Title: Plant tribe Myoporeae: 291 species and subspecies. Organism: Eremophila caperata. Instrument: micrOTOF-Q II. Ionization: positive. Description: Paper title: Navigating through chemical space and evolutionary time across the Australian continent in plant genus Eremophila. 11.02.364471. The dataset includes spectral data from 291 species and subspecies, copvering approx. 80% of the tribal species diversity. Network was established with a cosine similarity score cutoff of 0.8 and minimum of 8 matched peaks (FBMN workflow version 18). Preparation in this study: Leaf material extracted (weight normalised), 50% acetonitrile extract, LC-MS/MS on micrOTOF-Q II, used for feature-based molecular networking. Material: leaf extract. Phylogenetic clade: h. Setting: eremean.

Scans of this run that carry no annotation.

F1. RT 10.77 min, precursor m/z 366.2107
strong (>30%): 269.1848 313.1782
medium (5-30%): 213.1192 214.1252 227.1395 270.1925 271.1918 314.1776 331.1915 332.1922

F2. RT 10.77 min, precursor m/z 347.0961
strong (>30%): 197.0434
medium (5-30%): 145.0246 159.0848 171.1052 173.0918 174.0957 177.0520 182.0242 182.0611 198.0482

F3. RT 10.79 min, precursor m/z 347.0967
strong (>30%): 197.0426
medium (5-30%): 145.0287 157.0686 164.0066 177.0550 182.0201 198.0499 211.1110 271.1185 315.1713

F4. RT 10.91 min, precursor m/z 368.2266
strong (>30%): 271.2006 315.1960 333.2082
medium (5-30%): 189.0881 201.1242 215.1430 231.0970 272.2058 316.2000 334.2015

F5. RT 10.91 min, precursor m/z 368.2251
strong (>30%): 215.1426 271.2025 315.1942 316.1956 333.2062
medium (5-30%): 161.1002 187.0770 189.0917 272.2079 334.2149

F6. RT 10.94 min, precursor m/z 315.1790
strong (>30%): 161.0942 189.0881 189.1276 215.1389 254.0567 282.0511 283.0553 300.0622
medium (5-30%): 175.0770 255.0533

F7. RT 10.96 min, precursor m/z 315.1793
strong (>30%): 161.0950 189.0915 201.1260 215.1434 254.0607 282.0472 300.0601
medium (5-30%): 173.0896 175.0677 175.1087

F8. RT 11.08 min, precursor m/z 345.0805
strong (>30%): 284.0638 312.0589 313.0667 330.0733
medium (5-30%): 252.1458 269.0270 285.0852 303.0835 312.1268 331.0745

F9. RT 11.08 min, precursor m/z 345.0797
strong (>30%): 284.0652 312.0670 330.0722
medium (5-30%): 93.0676 285.0760 298.0227 313.0676 315.0601 329.0630 331.0760

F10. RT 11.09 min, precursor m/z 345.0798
strong (>30%): 284.0682 312.0583 330.0724
medium (5-30%): 247.8744 285.0663 300.0562 302.0865 313.0628 329.0671 331.0833

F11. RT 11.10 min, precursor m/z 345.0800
strong (>30%): 284.0681 312.0601 330.0728
medium (5-30%): 313.0677 331.0728 331.1534
weak (<5%): 99.1040 301.0775 329.0581 332.0812

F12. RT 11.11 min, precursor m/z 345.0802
strong (>30%): 284.0689 312.0612 330.0722
medium (5-30%): 285.0733 313.0694 315.0449 331.0775
weak (<5%): 256.0715 329.0665 332.0663

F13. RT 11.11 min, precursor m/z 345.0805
strong (>30%): 284.0651 312.0624 330.0703
medium (5-30%): 313.0621 315.0496 331.0779 332.0841
weak (<5%): 285.0714 297.0302 329.0805

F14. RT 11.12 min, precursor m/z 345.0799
strong (>30%): 284.0682 312.0628 330.0708
medium (5-30%): 313.0656 331.0795
weak (<5%): 269.0348 314.0702 315.0539 329.0728 332.0697

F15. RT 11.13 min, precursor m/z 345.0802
strong (>30%): 284.0662 312.0613 330.0722
medium (5-30%): 285.0737 313.0629 315.0505 331.0746
weak (<5%): 301.0827 329.0644 330.2101

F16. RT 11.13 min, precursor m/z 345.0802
strong (>30%): 284.0662 312.0616 330.0733
medium (5-30%): 285.0692 313.0655 315.0486 331.0755
weak (<5%): 314.0616 329.0574 329.1004

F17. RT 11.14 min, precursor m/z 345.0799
strong (>30%): 284.0672 312.0611 330.0711
medium (5-30%): 313.0660 329.0645 331.0736
weak (<5%): 148.0538 285.0733 314.0622 315.0432

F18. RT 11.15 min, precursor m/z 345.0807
strong (>30%): 284.0654 312.0618 330.0716
medium (5-30%): 285.0685 313.0643 331.0746
weak (<5%): 314.0714 315.0511 329.0742 332.0779

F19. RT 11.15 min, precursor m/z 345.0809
strong (>30%): 284.0667 312.0619 330.0725
medium (5-30%): 285.0671 313.0659 331.0738
weak (<5%): 301.0692 314.0646 315.0538 329.0670

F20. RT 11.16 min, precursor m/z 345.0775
strong (>30%): 284.0645 312.0625 330.0703
medium (5-30%): 285.0666 313.0652 331.0756
weak (<5%): 148.0502 301.0816 314.0662 315.0533

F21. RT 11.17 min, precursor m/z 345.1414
strong (>30%): 284.0678 312.0622 330.0719
medium (5-30%): 285.0757 313.0667 315.0541 331.0762
weak (<5%): 301.0737 329.0732 332.0761

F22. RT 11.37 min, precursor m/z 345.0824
strong (>30%): 287.0538 312.0675 315.0436 330.0688
medium (5-30%): 81.0753 269.0341 288.0513 313.0690 329.0651 330.1281

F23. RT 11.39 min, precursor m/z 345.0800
strong (>30%): 312.0599 329.0653 330.0749
medium (5-30%): 269.0469 284.0663 287.0553 295.0582 311.0549 313.0637 315.0509

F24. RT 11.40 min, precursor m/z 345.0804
strong (>30%): 287.0557 311.0533 312.0611 329.0672 330.0725
medium (5-30%): 284.0653 295.0571 313.0642 315.0479 331.0704

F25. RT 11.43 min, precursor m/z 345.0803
strong (>30%): 312.0618 329.0638 330.0708
medium (5-30%): 269.0427 284.0663 287.0539 295.0590 311.0534 313.0642 315.0469

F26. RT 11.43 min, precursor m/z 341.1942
strong (>30%): 281.1871
medium (5-30%): 211.1093 239.1436 282.1903 299.1977 312.0674
weak (<5%): 159.0908 225.1243 295.0638 300.2037

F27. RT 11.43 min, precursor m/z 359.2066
strong (>30%): 213.1269 225.1252 281.1889
medium (5-30%): 214.1409 226.1293 239.1403 269.1915 282.1929 299.2014 341.1354

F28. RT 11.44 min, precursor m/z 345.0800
strong (>30%): 312.0614 329.0644 330.0716
medium (5-30%): 284.0656 287.0521 295.0599 311.0543 313.0650 315.0486 331.0748

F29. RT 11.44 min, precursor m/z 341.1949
strong (>30%): 281.1886
medium (5-30%): 225.1268 238.1338 239.1440 282.1935 299.1983 312.0621
weak (<5%): 211.1093 283.2790 329.0698

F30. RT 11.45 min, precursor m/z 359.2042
strong (>30%): 213.1265 225.1266 281.1897
medium (5-30%): 171.0799 214.1325 226.1287 239.1420 282.1947 299.1950 341.1327

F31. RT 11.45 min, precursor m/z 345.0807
strong (>30%): 287.0521 312.0610 329.0646 330.0708
medium (5-30%): 284.0664 295.0585 311.0544 313.0654 315.0501 331.0781

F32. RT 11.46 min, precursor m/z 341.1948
strong (>30%): 281.1893
medium (5-30%): 225.1252 238.1327 239.1386 282.1935 299.1996
weak (<5%): 211.1091 283.1923 329.0549 330.0741

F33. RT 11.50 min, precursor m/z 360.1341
strong (>30%): 213.1275 225.1252 281.1888 341.1400
medium (5-30%): 214.1300 226.1279 239.1402 255.0655 282.1897 323.1289

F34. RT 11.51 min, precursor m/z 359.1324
strong (>30%): 213.1257 225.1260 281.1879 341.1355
medium (5-30%): 171.0813 239.1415 255.0608 269.1835 282.1906 342.1409

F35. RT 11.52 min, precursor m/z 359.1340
strong (>30%): 213.1251 225.1262 255.0602 281.1868 341.1376
medium (5-30%): 226.1295 239.1387 243.1340 282.1913 342.1404

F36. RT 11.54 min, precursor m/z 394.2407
strong (>30%): 281.1887
medium (5-30%): 177.0918 191.1033 211.1126 213.1219 225.1232 226.1297 239.1448 282.1931 299.2015

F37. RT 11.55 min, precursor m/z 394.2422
strong (>30%): 281.1879
medium (5-30%): 173.0971 177.0893 191.1019 213.1247 225.1282 239.1391 243.1369 269.1882 282.1972

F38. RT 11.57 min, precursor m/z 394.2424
strong (>30%): 281.1878
medium (5-30%): 177.0882 191.1065 211.1074 213.1259 225.1228 239.1402 253.1595 282.1947 299.2010

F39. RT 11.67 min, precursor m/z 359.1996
strong (>30%): 213.1260 225.1254 239.1408 281.1881
medium (5-30%): 161.0953 177.0877 191.1081 211.1086 243.1329 282.1935

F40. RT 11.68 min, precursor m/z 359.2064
strong (>30%): 225.1249 239.1389 281.1875
medium (5-30%): 161.0946 177.0888 191.1054 211.1136 213.1253 243.1359 282.1938

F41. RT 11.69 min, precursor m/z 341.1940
strong (>30%): 281.1898
medium (5-30%): 197.0920 211.1131 213.1293 225.1368 238.1378 239.1421 240.1507 253.1536 282.1946

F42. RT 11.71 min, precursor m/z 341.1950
strong (>30%): 281.1888
medium (5-30%): 211.1122 225.1259 226.1326 238.1313 239.1398 282.1921 313.1407
weak (<5%): 196.0936 271.2688

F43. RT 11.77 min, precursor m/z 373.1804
strong (>30%): 159.0771 203.0704 213.1271 243.0970 257.1158 342.0683 345.0533 359.0703 360.0853
medium (5-30%): 215.0677

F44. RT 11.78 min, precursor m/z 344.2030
strong (>30%): 326.2107 327.2119
medium (5-30%): 95.0859 102.0443 231.0443 253.1970 281.1961 282.1930 298.1958 330.0693

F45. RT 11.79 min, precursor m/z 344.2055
strong (>30%): 326.2094
medium (5-30%): 159.1168 199.1046 228.1581 270.1928 281.1881 282.1916 327.2160
weak (<5%): 234.1227 295.0449

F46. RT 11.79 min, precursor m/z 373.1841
strong (>30%): 69.0693 203.0650 213.1250 239.1059 257.1160 342.0794 345.0594 360.0867
medium (5-30%): 185.0934 243.0997

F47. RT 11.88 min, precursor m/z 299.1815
strong (>30%): 225.1263 281.1882
medium (5-30%): 196.0881 211.1077 213.1225 223.1165 239.1410 252.1673 253.1600 282.1865

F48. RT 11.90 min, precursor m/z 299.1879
strong (>30%): 225.1259 281.1889
medium (5-30%): 183.0775 197.0949 211.1066 213.1222 226.1323 239.1458 253.1548 282.1939

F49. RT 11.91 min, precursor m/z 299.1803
strong (>30%): 225.1262 281.1885
medium (5-30%): 183.0767 197.0935 211.1048 226.1259 239.1395 240.1470 267.1694 282.1953

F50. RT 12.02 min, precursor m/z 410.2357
strong (>30%): 225.1269 239.1412 281.1879
medium (5-30%): 213.1266 229.1796 269.1942 282.1872 299.1948 300.1989 341.2155

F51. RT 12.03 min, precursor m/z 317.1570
strong (>30%): 211.1123 229.1580 239.1432 257.1510
medium (5-30%): 173.0945 187.1120 197.0933 215.0995 230.1602 240.1464

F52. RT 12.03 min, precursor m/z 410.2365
strong (>30%): 225.1260 239.1397 281.1880
medium (5-30%): 199.1077 213.1268 226.1245 243.1362 269.1904 282.1941 299.2057

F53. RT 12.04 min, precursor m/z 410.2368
strong (>30%): 213.1239 225.1270 239.1421 281.1880
medium (5-30%): 171.0787 226.1307 269.1906 282.1915 299.2030 341.2095

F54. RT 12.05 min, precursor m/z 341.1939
strong (>30%): 281.1878
medium (5-30%): 221.1356 225.1233 238.1358 239.1458 282.1894 299.1901
weak (<5%): 162.0529 197.0855

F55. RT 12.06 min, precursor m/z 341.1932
strong (>30%): 281.1874 282.1919
medium (5-30%): 69.0641 182.0760 213.1283 225.1120 239.1437 283.1920 299.1980 300.2020

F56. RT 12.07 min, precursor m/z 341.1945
strong (>30%): 281.1877
medium (5-30%): 239.1426 267.1631 282.1910 299.1948
weak (<5%): 231.0573 238.1341 263.0375 279.1496 301.2186

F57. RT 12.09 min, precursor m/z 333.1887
strong (>30%): 227.1416 315.1996
medium (5-30%): 159.0803 228.1417 229.1255 231.1071 232.1080 241.1945 269.1882 316.2001

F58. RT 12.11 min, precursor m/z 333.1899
strong (>30%): 227.1413 315.1925
medium (5-30%): 107.0856 159.0839 171.0793 203.0709 228.1456 231.1047 241.1931 269.1880

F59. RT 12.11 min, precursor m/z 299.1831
strong (>30%): 225.1291 281.1896 282.1976
medium (5-30%): 197.0940 199.1075 211.1104 226.1347 239.1391 240.1489 253.1522

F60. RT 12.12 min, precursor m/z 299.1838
strong (>30%): 225.1261 281.1902
medium (5-30%): 183.0817 197.0962 211.1138 226.1314 239.1427 253.1586 266.1603 282.1915
